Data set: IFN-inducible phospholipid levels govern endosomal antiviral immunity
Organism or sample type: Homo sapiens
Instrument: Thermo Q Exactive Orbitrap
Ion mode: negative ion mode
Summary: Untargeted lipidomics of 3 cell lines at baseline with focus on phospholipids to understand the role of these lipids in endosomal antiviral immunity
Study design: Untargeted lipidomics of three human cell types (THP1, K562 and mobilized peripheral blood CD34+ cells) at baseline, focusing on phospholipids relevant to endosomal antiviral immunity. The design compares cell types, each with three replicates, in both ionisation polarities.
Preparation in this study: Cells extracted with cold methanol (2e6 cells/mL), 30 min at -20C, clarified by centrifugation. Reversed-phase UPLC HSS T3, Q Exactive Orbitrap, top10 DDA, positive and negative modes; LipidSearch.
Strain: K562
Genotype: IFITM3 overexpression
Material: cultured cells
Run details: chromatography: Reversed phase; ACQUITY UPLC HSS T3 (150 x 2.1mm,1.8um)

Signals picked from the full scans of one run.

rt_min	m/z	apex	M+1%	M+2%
1.08	816.944	1.1e6	-	-
1.08	832.957	1.1e6	-	-
1.08	736.938	9.2e5	-	-
1.08	498.959	8.1e5	-	-
1.08	504.925	8.1e5	-	-
1.08	260.977	6.4e5	-	-
1.08	200.973	6.3e5	-	-
1.08	416.955	5.5e5	-	-
1.08	334.952	5.0e5	-	-
1.08	720.925	4.5e5	-	-
1.10	526.990	8.8e6	14	31
1.10	608.993	8.1e6	15	29
1.10	690.997	6.9e6	18	24
1.10	773.000	4.6e6	21	33
1.10	512.974	4.0e6	11	31
1.10	855.004	3.5e6	27	34
1.10	594.978	3.4e6	-	-
1.10	676.981	3.3e6	-	-
1.10	758.984	2.8e6	19	30
1.10	937.007	2.3e6	29	34
1.10	840.988	2.1e6	17	38
1.10	446.966	1.9e6	12	-
1.10	528.969	1.5e6	11	-
1.10	624.967	1.2e6	-	-
1.10	542.964	1.1e6	-	-
1.10	596.976	1.1e6	-	-
1.10	678.981	1.0e6	-	-
1.10	912.963	9.4e5	-	-
1.10	580.962	8.8e5	-	-
1.10	662.965	8.3e5	-	-
1.10	460.960	7.6e5	-	-
1.10	744.969	7.3e5	-	-
1.10	826.972	6.2e5	-	-
1.10	610.951	4.8e5	-	-
1.10	378.957	4.7e5	-	-
1.10	708.971	4.6e5	-	-
1.10	544.962	4.4e5	-	-
1.10	846.934	4.4e5	-	-
1.10	626.968	4.0e5	-	-
1.10	990.975	3.8e5	-	-
